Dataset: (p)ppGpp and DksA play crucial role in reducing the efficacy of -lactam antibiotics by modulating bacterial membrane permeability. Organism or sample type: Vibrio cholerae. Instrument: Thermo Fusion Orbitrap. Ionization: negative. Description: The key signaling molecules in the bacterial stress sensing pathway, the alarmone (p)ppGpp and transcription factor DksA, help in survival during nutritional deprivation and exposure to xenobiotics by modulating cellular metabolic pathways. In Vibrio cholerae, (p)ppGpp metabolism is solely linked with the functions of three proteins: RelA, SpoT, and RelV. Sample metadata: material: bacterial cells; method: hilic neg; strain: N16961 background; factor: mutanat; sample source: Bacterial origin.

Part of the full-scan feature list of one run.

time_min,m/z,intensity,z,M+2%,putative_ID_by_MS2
0.97,275.1689,1.6e5,-,-,C14H27O3S-
0.97,773.5339,1.3e5,1,-,PG 36:2; C42H79O10P [M-H]-
0.97,759.5184,5.7e4,-,-,
1.00,691.4560,7.4e5,1,-,PG 30:1; C36H69O10P [M-H]-
1.00,351.2906,3.2e5,-,-,C22H39O3-
1.00,665.4405,1.3e5,-,-,
1.00,655.5522,8.3e4,-,-,
1.00,627.5206,7.0e4,-,-,
1.00,250.1451,6.6e4,-,-,
1.00,735.4823,6.1e4,-,-,
1.03,283.2643,2.2e7,1,2,
1.03,112.9854,1.7e6,-,-,
1.03,134.8945,7.7e5,-,-,
1.03,311.2957,3.4e5,-,-,
1.03,136.8915,2.4e5,-,-,
1.03,323.2594,2.0e5,-,-,C20H35O3-
1.03,68.9955,1.9e5,-,-,
1.03,381.2415,1.9e5,-,-,
1.03,135.8946,9.0e4,-,-,
1.03,153.8685,5.7e4,-,-,
1.03,655.4219,5.6e4,-,-,
1.06,253.2175,1.5e8,1,-,
1.06,255.2329,5.3e7,1,1,
1.06,281.2487,2.3e7,1,-,
1.06,393.2777,7.8e6,1,31,
1.06,611.5256,3.4e6,1,-,
1.06,613.5422,1.4e6,1,-,
1.06,351.1944,1.3e6,1,8,
1.06,269.2487,1.1e6,1,-,C17H33O2-
1.06,630.4863,1.1e6,1,-,
1.06,251.2020,6.7e5,1,-,
1.06,297.2436,6.6e5,1,-,
1.06,126.9048,5.7e5,-,-,
1.06,267.2330,4.9e5,-,-,
1.06,656.5012,4.1e5,-,-,
1.06,353.2100,3.4e5,1,9,
1.06,295.2644,3.4e5,-,-,
1.06,443.2475,3.2e5,-,-,
1.06,658.5173,3.0e5,-,-,
1.06,279.2332,2.9e5,1,-,
1.06,299.2228,2.7e5,-,-,
1.06,337.1788,2.6e5,1,-,
1.06,305.1889,2.6e5,-,-,
1.06,488.2378,1.8e5,-,-,
1.06,379.2256,1.7e5,-,-,
1.06,296.2231,1.5e5,-,-,
1.06,301.2385,1.4e5,-,-,
1.06,291.1966,1.2e5,-,-,
1.06,445.3536,1.2e5,-,-,
1.06,313.0787,1.2e5,-,-,
1.06,254.2938,1.1e5,-,-,
1.06,645.4504,1.1e5,-,-,
1.06,289.1943,9.3e4,-,-,
1.06,643.4343,6.5e4,-,-,
1.09,389.2910,4.8e7,1,3,
1.09,227.2017,3.5e7,1,1,
1.09,417.3222,2.6e7,1,3,C23H45O6-
1.09,374.2450,1.3e7,1,2,C21H32N3O3-
1.09,434.2660,1.1e7,1,3,
1.09,365.2465,6.2e6,1,31,
1.09,583.4943,4.7e6,1,-,
1.09,375.2752,4.5e6,1,2,
1.09,269.2123,3.7e6,1,-,C16H29O3-
1.09,410.2216,3.3e6,1,32,
1.09,225.1861,3.0e6,1,-,
1.09,628.4695,3.0e6,1,-,
1.09,403.3065,2.9e6,1,2,
1.09,420.2504,2.9e6,1,3,
1.09,372.2756,2.2e6,1,-,
1.09,585.5105,2.1e6,1,-,
1.09,557.4787,1.7e6,1,-,C33H65O6-
1.09,400.3068,1.4e6,1,-,
1.09,602.4539,1.1e6,1,-,
1.09,669.4390,7.9e5,-,-,
1.09,241.2175,7.0e5,1,-,
1.09,361.1874,6.3e5,-,-,
1.09,301.1661,5.9e5,-,-,
1.09,271.2280,5.7e5,1,-,
1.09,390.2402,3.1e5,-,-,
1.09,325.1789,3.0e5,1,-,
1.09,116.9283,2.6e5,-,-,
1.09,481.4263,2.4e5,-,-,
1.09,697.4697,1.9e5,1,-,
1.09,233.1548,1.8e5,1,-,
1.09,347.1716,1.7e5,-,-,
1.09,213.1860,1.6e5,-,-,
1.09,239.2018,1.6e5,-,-,
1.09,277.1811,1.5e5,-,-,
1.09,335.2207,1.5e5,-,-,
1.09,337.1429,1.5e5,-,-,
1.09,205.1597,1.1e5,-,-,
1.09,327.1498,1.1e5,-,-,
1.09,247.1709,8.3e4,-,-,
1.09,295.2278,7.7e4,-,-,
1.09,787.4718,5.9e4,1,-,
1.09,211.1340,5.7e4,-,-,
1.09,313.2387,5.6e4,-,-,
1.12,473.2181,4.6e7,1,5,
1.12,459.2026,6.1e6,1,4,
1.12,449.1737,3.1e6,1,29,
